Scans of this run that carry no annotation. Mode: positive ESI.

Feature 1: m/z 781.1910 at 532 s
M/Z        intensity
---------------------
184.870    24
190.884    11
223.050    14
226.936    12
242.834    11
284.807    27
284.999    20
286.993    16
299.044    11
300.052    13
301.052    13
342.759    23
352.785    18
355.061    43
356.060    31
357.062    26
359.022    12
359.062    14
360.019    13
361.011    19
779.500    12
781.191    999

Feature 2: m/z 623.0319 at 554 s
M/Z        intensity
---------------------
125.968    42
269.924    44
287.934    40
289.931    58
290.915    38
329.944    42
331.945    90
351.951    94
353.947    44
393.964    203
395.960    41
413.970    95
415.967    143
455.983    152
457.975    56
475.991    211
477.987    315
478.989    37
540.005    802
541.006    104
558.015    258
623.033    999

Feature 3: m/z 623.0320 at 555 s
M/Z        intensity
---------------------
269.923    40
287.936    37
289.930    75
290.917    38
331.943    74
351.948    70
353.946    37
373.956    46
393.961    172
395.962    50
413.968    91
415.967    107
455.984    127
457.980    59
475.989    183
477.985    363
478.978    38
540.004    856
541.005    94
558.016    280
559.018    37
623.031    999

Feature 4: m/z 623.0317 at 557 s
M/Z        intensity
---------------------
287.934    44
289.931    60
290.917    44
329.950    37
331.944    113
333.942    39
351.950    88
353.945    43
373.957    39
393.964    215
413.972    133
415.967    157
455.982    178
457.979    70
475.990    194
477.984    391
478.987    45
540.004    931
541.008    89
558.015    295
559.016    38
623.031    999

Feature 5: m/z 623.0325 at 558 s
M/Z        intensity
---------------------
269.925    41
274.921    40
289.933    66
331.944    84
333.943    36
351.951    83
393.964    174
413.969    116
415.965    93
455.983    184
457.977    35
475.992    152
477.984    322
540.004    797
541.007    101
558.014    230
559.016    33
623.031    999

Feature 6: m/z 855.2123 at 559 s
M/Z        intensity
---------------------
216.904    30
223.046    95
225.025    41
284.996    63
285.998    24
299.053    62
300.052    29
301.048    26
355.062    188
356.063    184
357.060    120
358.059    25
359.018    45
360.023    31
361.019    40
371.096    36
372.092    26
373.087    32
374.079    30
429.092    28
431.078    45
855.212    999

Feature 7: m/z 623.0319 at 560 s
M/Z        intensity
---------------------
269.923    67
289.931    95
290.913    45
291.926    44
329.948    57
331.943    101
351.953    84
352.935    46
353.946    53
393.965    220
395.963    49
413.971    174
415.965    132
455.982    215
457.978    79
475.990    222
477.986    388
478.977    50
540.004    978
541.007    85
558.015    330
623.031    999

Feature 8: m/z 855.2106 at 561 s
M/Z        intensity
---------------------
90.948     72
158.943    169
190.885    59
216.904    219
218.900    55
221.064    71
223.052    63
226.934    152
301.062    58
353.012    85
354.934    59
356.060    119
357.058    69
361.018    135
371.090    69
373.096    79
429.082    73
431.088    55
445.185    54
615.570    72
853.585    61
855.212    999

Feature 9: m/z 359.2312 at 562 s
M/Z        intensity
---------------------
90.947     78
132.963    58
153.070    54
184.873    76
357.200    70
359.231    999

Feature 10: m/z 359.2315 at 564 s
M/Z        intensity
---------------------
184.868    179
190.879    43
226.938    48
244.039    46
301.198    60
357.192    74
359.231    999

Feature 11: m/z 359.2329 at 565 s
M/Z        intensity
---------------------
90.952     51
158.941    47
184.874    53
357.194    199
359.234    999

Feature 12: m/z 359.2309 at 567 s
M/Z        intensity
---------------------
90.947     185
158.945    96
184.873    57
246.154    54
357.193    73
359.232    999

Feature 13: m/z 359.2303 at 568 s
M/Z        intensity
---------------------
90.947     101
165.071    50
184.873    118
299.111    52
357.194    112
359.229    999

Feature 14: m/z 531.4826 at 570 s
M/Z        intensity
---------------------
80.917     21
90.947     133
158.943    243
184.869    36
190.883    18
226.932    64
247.986    19
529.371    33
531.484    999

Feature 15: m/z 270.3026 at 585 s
M/Z        intensity
---------------------
83.054     60
184.184    46
186.202    436
187.205    48
204.043    41
226.234    77
270.303    999

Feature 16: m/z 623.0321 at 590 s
M/Z        intensity
---------------------
90.946     60
158.941    71
216.906    45
226.936    59
289.929    77
290.914    66
329.947    48
331.944    115
351.947    94
353.947    45
373.954    57
393.965    156
413.968    66
415.964    110
455.979    133
457.979    48
475.989    190
477.986    345
540.004    790
541.004    83
558.015    220
623.032    999

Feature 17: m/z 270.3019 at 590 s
M/Z        intensity
---------------------
83.055     39
85.073     54
133.958    40
186.202    320
187.207    62
226.238    105
270.300    999

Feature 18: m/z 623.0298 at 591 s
M/Z        intensity
---------------------
158.943    74
167.982    43
216.907    51
226.937    107
289.928    86
290.913    45
309.942    55
331.946    100
351.951    78
393.962    123
395.955    39
413.967    133
414.961    41
415.966    111
455.985    173
457.982    55
475.994    110
477.985    317
540.005    814
541.001    83
558.013    299
623.031    999

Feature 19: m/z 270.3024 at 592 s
M/Z        intensity
---------------------
83.055     37
114.063    34
156.157    44
186.203    504
187.206    120
226.238    118
227.235    49
230.132    33
268.251    37
270.302    999

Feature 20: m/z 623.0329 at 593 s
M/Z        intensity
---------------------
158.941    56
216.906    117
226.936    55
289.928    79
291.930    54
309.940    49
311.937    77
331.945    79
333.942    74
351.954    86
373.958    56
393.966    213
413.972    160
415.965    102
455.983    201
475.994    182
477.986    235
478.984    49
540.006    999
541.000    91
558.016    278
623.034    880

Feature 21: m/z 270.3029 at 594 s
M/Z        intensity
---------------------
102.097    30
158.170    33
186.202    337
226.237    76
227.240    31
268.252    34
270.302    999

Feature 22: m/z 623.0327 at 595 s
M/Z        intensity
---------------------
90.949     42
125.966    42
158.941    100
216.905    92
226.934    121
289.929    61
331.944    65
351.949    49
352.793    42
393.964    207
395.961    47
413.967    110
415.967    127
455.983    154
457.979    62
475.991    181
477.985    336
540.003    790
541.001    73
558.016    278
621.424    40
623.033    999

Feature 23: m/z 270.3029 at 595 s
M/Z        intensity
---------------------
186.203    380
187.210    61
204.043    78
226.237    98
227.243    61
254.233    35
268.247    59
270.303    999

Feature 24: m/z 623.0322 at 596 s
M/Z        intensity
---------------------
158.943    57
216.906    50
226.935    56
289.932    56
309.946    37
331.947    74
333.937    41
351.952    59
393.962    143
395.961    37
413.971    98
415.964    70
455.986    133
475.990    129
477.986    305
540.004    761
541.011    82
558.015    234
623.031    999

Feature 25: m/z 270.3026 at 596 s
M/Z        intensity
---------------------
148.059    25
184.184    32
186.201    337
204.044    29
226.237    82
227.241    39
230.126    28
270.302    999

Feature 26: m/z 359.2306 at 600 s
M/Z        intensity
---------------------
90.948     371
154.966    58
158.941    126
226.934    47
357.198    55
359.230    999

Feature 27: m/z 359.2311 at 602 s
M/Z        intensity
---------------------
90.948     408
158.943    165
226.933    67
321.132    43
357.191    115
359.232    999

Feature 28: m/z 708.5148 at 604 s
M/Z        intensity
---------------------
90.947     22
158.944    27
200.934    74
226.934    54
383.129    28
437.191    38
439.200    114
440.207    33
495.264    860
496.264    241
497.276    24
551.327    999
552.334    324
553.332    55
607.392    982
608.394    457
609.398    81
610.405    22
663.455    759
664.460    362
665.465    112

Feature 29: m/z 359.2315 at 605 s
M/Z        intensity
---------------------
90.949     220
158.944    377
222.962    41
226.935    84
243.042    46
289.095    41
357.200    90
357.252    47
359.231    999

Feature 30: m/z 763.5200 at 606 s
M/Z        intensity
---------------------
90.947     38
97.048     38
101.044    999
102.037    61
102.098    62
158.942    151
175.014    31
216.906    123
226.935    546
257.028    29
294.925    75
336.916    37
362.922    29
401.049    30
420.883    38
629.002    29
761.765    30

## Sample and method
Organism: Cyanobacteria
Mass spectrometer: maXis
Preparation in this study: Extracts and SPE fractions; UltiMate 3000 UPLC, Kinetex 1.7 um C18 column (50x2.1 mm), maXis Impact HD Q-TOF with ESI, Bruker.
Method: C18 reversed phase, ESI, maXis Q-TOF
Study: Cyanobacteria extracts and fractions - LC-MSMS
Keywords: Cyanobacteria
Accession: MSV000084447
